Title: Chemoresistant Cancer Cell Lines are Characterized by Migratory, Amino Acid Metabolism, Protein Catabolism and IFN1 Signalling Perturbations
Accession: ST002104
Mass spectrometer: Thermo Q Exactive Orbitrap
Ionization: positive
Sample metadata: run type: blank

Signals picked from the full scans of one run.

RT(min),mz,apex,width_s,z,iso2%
12.17,92.0584,3.5e5,22,-,-
12.18,146.9639,8.9e5,5,-,-
12.18,144.9567,7.5e5,6,-,-
12.18,212.0144,4.8e5,13,-,-
12.18,212.1800,3.1e5,11,-,-
12.24,211.9130,4.5e5,12,-,-
12.26,227.1875,5.9e5,6,-,-
12.26,331.7560,5.3e5,21,-,-
12.26,289.0973,4.0e5,8,-,-
12.27,600.4051,7.3e5,40,-,-
12.29,217.0681,7.4e5,36,-,-
12.30,424.7417,7.4e5,8,-,-
12.30,335.8091,7.2e5,25,-,-
12.30,217.0333,6.9e5,33,-,-
12.30,231.1338,4.7e5,14,-,-
12.32,462.3503,6.1e5,7,-,-
12.32,193.1421,4.8e5,11,-,-
12.35,413.2886,7.1e5,16,-,-
12.35,235.9518,5.3e5,5,-,-
12.36,212.1286,7.9e5,5,-,-
12.36,212.0677,4.8e5,8,-,-
12.36,133.9597,3.3e5,6,-,-
12.38,209.9146,4.9e5,23,-,-
12.39,372.7514,6.1e5,88,-,-
12.39,171.1489,5.3e5,46,-,-
12.39,374.7485,4.0e5,12,-,-
12.41,147.0289,4.4e5,10,-,-
12.42,412.7827,4.5e5,16,-,-
12.44,212.0610,7.0e5,7,-,-
12.44,233.8757,5.5e5,8,-,-
12.46,226.8882,6.7e5,28,-,-
12.46,212.1343,5.8e5,6,-,-
12.46,160.9165,5.6e5,10,-,-
12.46,151.0966,3.2e5,5,-,-
12.47,235.9581,4.1e5,5,-,-
12.49,100.1121,6.2e5,19,-,-
12.49,104.1069,4.4e5,23,-,-
12.49,472.3775,3.8e5,8,-,-
12.53,340.2170,7.0e5,7,-,-
12.53,506.7081,6.2e5,17,-,-
12.53,114.0915,6.0e5,13,-,-
12.53,213.1232,5.9e5,110,-,-
12.53,272.2333,5.3e5,32,-,-
12.55,300.2040,5.6e5,14,-,-
12.55,331.7559,5.1e5,26,-,-
12.55,150.1124,4.3e5,14,-,-
12.56,186.1239,5.2e5,4,-,-
12.56,332.8521,4.4e5,23,-,-
12.56,130.0496,4.0e5,7,-,-
12.56,239.1389,3.4e5,6,-,-
12.59,233.9389,7.8e5,21,-,-
12.59,145.0100,5.8e5,23,-,-
12.59,158.1540,4.6e5,12,-,-
12.59,217.1071,4.1e5,13,-,-
12.59,242.7917,3.8e5,8,-,-
12.59,412.7821,3.4e5,6,-,-
12.64,235.8692,4.7e5,9,-,-
12.64,362.2415,4.6e5,9,-,-
12.64,374.7492,3.8e5,7,-,-
12.67,209.1649,6.5e5,59,-,-
12.67,274.9361,3.2e5,6,-,-
12.67,103.9606,3.0e5,5,-,-
12.68,279.1590,8.1e5,46,-,-
12.68,232.1903,3.7e5,5,-,-
12.70,277.2296,8.1e5,12,-,-
12.70,209.9148,5.5e5,5,-,-
12.70,194.0845,5.0e5,7,-,-
12.70,120.0654,4.3e5,28,-,-
12.70,139.0179,2.5e5,5,-,-
12.71,178.1224,7.1e5,49,-,-
12.71,89.1073,4.4e5,20,-,-
12.71,250.0507,2.8e5,6,-,-
12.73,144.1030,6.7e5,23,-,-
12.73,145.8689,5.9e5,14,-,-
12.74,420.7468,4.5e5,6,-,-
12.74,160.1808,4.4e5,17,-,-
12.79,105.9574,3.5e5,11,-,-
12.80,146.9354,6.7e5,36,-,-
12.80,331.8131,6.6e5,79,-,-
12.80,340.2169,6.1e5,15,-,-
12.80,139.0502,4.7e5,45,-,-
12.83,340.3025,6.0e5,14,-,-
12.85,120.9822,7.1e5,8,-,-
12.85,472.3770,6.9e5,5,-,-
12.85,144.9566,6.8e5,6,-,-
12.85,118.0824,4.6e5,19,-,-
12.88,424.7417,7.0e5,29,-,-
12.88,222.1122,5.5e5,8,-,-
12.88,212.0614,4.8e5,15,-,-
12.88,128.9488,4.8e5,26,-,-
12.90,146.9606,1.3e6,16,-,-
12.90,211.9130,6.1e5,34,-,-
12.90,233.8759,5.0e5,14,-,-
12.90,300.2042,4.5e5,10,-,-
12.90,113.0708,3.1e5,14,-,-
12.91,335.8091,6.4e5,27,-,-
12.91,147.0291,6.4e5,15,-,-
12.91,375.2390,4.1e5,21,-,-
12.94,486.8653,5.3e5,5,-,-
12.94,654.8304,3.4e5,5,-,-
12.96,145.0091,9.5e5,7,-,-
12.96,114.0915,4.7e5,30,-,-
12.96,217.1064,4.3e5,26,-,-
12.97,1136.7379,3.9e5,7,-,-
12.99,158.1539,4.2e5,10,-,-
12.99,122.9803,3.6e5,14,-,-
12.99,89.1072,3.2e5,7,-,-
13.00,166.9804,5.4e5,16,-,-
13.02,472.3765,5.8e5,19,-,-
13.02,232.1903,3.9e5,9,-,-
13.03,233.9465,6.2e5,14,-,-
13.03,663.8472,5.7e5,19,-,-
13.03,600.4047,5.2e5,31,-,-
13.06,250.1185,4.7e5,18,-,-
13.06,236.0728,4.2e5,7,-,-
13.06,222.1122,3.8e5,12,-,-
13.09,144.9579,1.3e6,5,-,-
13.09,420.7461,4.1e5,11,-,-
13.09,326.8281,2.8e5,13,-,-
13.11,147.0041,6.9e5,12,-,-
13.11,212.0742,6.7e5,5,-,-
13.11,233.8752,4.5e5,10,-,-
13.11,258.1098,4.4e5,16,-,-
13.11,506.7069,4.4e5,10,-,-
13.12,674.8373,6.2e5,6,-,-
13.14,349.7663,6.7e5,27,-,-
13.15,235.9379,7.3e5,13,-,-
13.17,285.2409,2.8e5,4,-,-
13.18,343.3070,5.9e5,15,-,-
13.18,968.7761,5.8e5,22,-,-
13.18,113.0709,3.5e5,17,-,-
13.20,88.0757,6.5e5,20,-,-
13.20,703.4978,4.6e5,15,-,-
13.20,139.0503,4.6e5,10,-,-
13.20,747.8290,4.2e5,11,-,-
13.21,145.0073,1.0e6,14,-,-
13.21,331.7557,4.7e5,11,-,-
13.23,322.8275,5.3e5,6,-,-
13.23,217.1060,4.5e5,5,-,-
13.24,227.1873,5.7e5,9,-,-
13.26,150.1125,7.2e5,14,-,-
13.26,422.7443,6.0e5,31,-,-
13.26,351.2279,4.7e5,6,-,-
13.26,738.8125,4.7e5,9,-,-
13.26,258.1102,3.9e5,4,-,-
13.28,103.9503,5.6e5,10,-,-
13.28,145.0125,4.6e5,14,-,-
13.28,256.0592,3.6e5,9,-,-
13.29,464.8358,5.1e5,13,-,-
13.29,1030.7747,4.2e5,6,-,-
13.29,412.7830,3.9e5,19,-,-
13.31,146.9641,9.7e5,8,-,-
13.31,413.2890,3.6e5,5,-,-
13.32,106.9571,3.4e5,13,-,-
13.35,123.9551,3.6e5,6,-,-
13.37,1052.7555,8.3e5,18,-,-
13.37,236.0731,4.5e5,12,-,-
13.38,335.8091,5.4e5,21,-,-
13.38,351.2729,4.6e5,11,-,-
13.38,340.7387,4.5e5,7,-,-
13.38,114.0916,4.2e5,14,-,-
13.44,147.0276,7.3e5,39,-,-
13.44,349.7664,6.6e5,20,-,-
13.44,186.1241,5.0e5,13,-,-
13.44,258.1105,4.6e5,6,-,-
13.46,212.8972,1.3e6,63,-,-
13.46,370.0123,4.2e5,7,-,-
13.47,100.1122,4.5e5,30,-,-
13.47,103.9515,4.5e5,5,-,-
13.47,621.8564,3.7e5,8,-,-
13.49,266.8806,5.0e5,15,-,-
13.49,153.8595,4.9e5,8,-,-
13.50,233.8906,6.6e5,34,-,-
13.50,209.9147,5.8e5,47,-,-
13.50,133.9598,4.9e5,12,-,-
13.53,256.0589,5.5e5,9,-,-
13.55,146.9998,1.3e6,16,-,-
13.55,146.9644,1.0e6,10,-,-
13.55,128.9404,7.1e5,7,-,-
13.56,831.8120,5.3e5,5,-,-
13.58,372.7509,5.0e5,13,-,-
13.58,258.1098,4.9e5,15,-,-
13.58,158.1540,4.3e5,11,-,-
13.58,500.7124,4.3e5,12,-,-
13.59,175.1192,7.2e5,103,-,-
13.59,211.9131,5.5e5,32,-,-
13.59,105.9574,3.2e5,13,-,-
13.61,145.0072,8.8e5,11,-,-
13.61,227.1874,5.1e5,26,-,-
13.61,103.9515,4.5e5,6,-,-
13.62,396.2181,4.9e5,22,-,-
13.64,146.9963,1.3e6,8,-,-
13.65,128.9365,1.2e6,9,-,-
13.65,146.9595,1.2e6,11,-,-
13.65,403.8864,3.9e5,4,-,-
13.65,250.1605,3.8e5,11,-,-
13.65,276.9148,2.9e5,5,-,-
13.67,351.2276,4.5e5,8,-,-
13.68,128.9429,1.2e6,20,-,-
13.68,1178.7309,4.5e5,7,-,-
